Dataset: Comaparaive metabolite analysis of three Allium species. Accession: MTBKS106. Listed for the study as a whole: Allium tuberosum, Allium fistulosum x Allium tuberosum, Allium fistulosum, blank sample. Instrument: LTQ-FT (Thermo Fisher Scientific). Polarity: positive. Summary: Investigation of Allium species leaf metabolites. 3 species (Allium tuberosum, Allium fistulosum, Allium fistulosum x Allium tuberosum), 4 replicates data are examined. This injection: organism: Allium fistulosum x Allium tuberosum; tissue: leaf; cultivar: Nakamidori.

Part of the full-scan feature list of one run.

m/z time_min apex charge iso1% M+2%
227.983 27.13 2.3e4 - - -
486.085 27.16 3.3e4 - - -
818.913 27.16 1.6e4 - - -
236.184 27.19 5.3e4 - - -
810.400 27.22 7.5e4 - - -
541.280 27.22 2.8e4 - - -
1495.678 27.22 2.1e4 - - -
266.232 27.25 3.7e4 - - -
411.060 27.25 3.1e4 - - -
540.612 27.32 6.2e4 - - -
1120.728 27.32 1.5e4 - - -
142.097 27.36 4.6e4 - - -
893.345 27.40 8.0e4 1 39 -
558.585 27.40 2.8e4 3 69 -
242.074 27.43 2.6e4 - - -
308.000 27.43 2.1e4 - - -
391.284 27.43 1.6e4 - - -
301.042 27.47 1.0e5 - - -
535.215 27.47 3.5e4 - - -
303.038 27.47 1.6e4 - - -
301.042 27.53 6.1e4 - - -
226.039 27.60 9.6e4 - - -
198.185 27.60 2.3e4 - - -
344.149 27.63 5.0e4 - - -
325.963 27.63 4.9e4 - - -
185.012 27.66 7.0e4 - - -
359.748 27.66 2.0e4 - - -
282.101 27.69 4.7e4 - - -
630.311 27.69 3.9e4 - - -
269.809 27.69 1.7e4 - - -
376.032 27.72 2.4e4 - - -
142.097 27.79 4.7e4 - - -
266.232 27.79 3.6e4 - - -
463.130 27.82 1.9e4 - - -
142.098 27.85 4.5e4 - - -
243.071 27.85 2.5e4 - - -
236.184 27.88 5.7e4 - - -
811.376 27.88 1.9e4 - - -
195.088 27.91 1.6e4 - - -
595.144 27.94 5.8e4 - - -
224.009 27.94 1.6e4 - - -
540.603 27.97 1.6e4 - - -
609.310 28.00 1.6e4 - - -
221.066 28.03 3.3e4 - - -
224.012 28.06 8.3e4 - - -
811.436 28.06 1.8e4 - - -
628.195 28.06 1.5e4 - - -
539.617 28.09 2.0e4 - - -
1102.852 28.12 1.0e5 2 143 -
1102.602 28.12 5.3e4 - - -
818.412 28.12 2.3e4 - - -
347.085 28.12 2.3e4 - - -
559.254 28.12 2.1e4 - - -
1103.604 28.15 8.4e4 - - -
805.329 28.15 7.7e4 - - -
893.467 28.18 2.1e4 - - -
518.057 28.21 4.6e4 - - -
558.919 28.21 2.5e4 - - -
541.281 28.21 2.3e4 - - -
893.268 28.21 2.0e4 - - -
625.155 28.24 6.3e4 - - -
243.071 28.24 3.0e4 - - -
810.399 28.27 6.7e4 - - -
578.813 28.27 1.5e4 - - -
224.012 28.30 8.2e4 - - -
223.514 28.30 1.8e4 - - -
315.094 28.33 1.0e5 - - -
142.098 28.33 3.4e4 - - -
376.032 28.33 2.3e4 - - -
981.984 28.36 2.9e4 2 124 -
951.387 28.36 2.7e4 - - -
345.144 28.36 1.7e4 - - -
444.074 28.39 5.6e4 - - -
787.216 28.39 3.3e4 - - -
485.101 28.39 3.1e4 - - -
240.564 28.39 2.5e4 - - -
721.176 28.39 2.4e4 - - -
1123.676 28.39 2.3e4 - - -
308.000 28.39 2.2e4 - - -
142.097 28.42 4.7e4 - - -
266.232 28.42 3.8e4 - - -
1103.701 28.42 2.3e4 - - -
379.038 28.53 7.9e4 - - -
463.130 28.53 2.3e4 - - -
1101.665 28.56 1.7e4 - - -
540.612 28.59 6.2e4 - - -
487.217 28.59 5.5e4 - - -
947.373 28.59 4.5e4 2 118 -
215.848 28.59 1.5e4 - - -
282.101 28.62 7.8e4 - - -
376.042 28.65 4.3e4 - - -
609.261 28.68 6.0e4 - - -
242.074 28.68 2.7e4 - - -
810.399 28.71 7.6e4 - - -
810.343 28.71 1.6e4 - - -
558.920 28.74 2.7e4 - - -
242.073 28.80 2.2e4 - - -
628.194 28.80 1.8e4 - - -
224.012 28.83 8.0e4 - - -
598.228 28.83 2.9e4 - - -
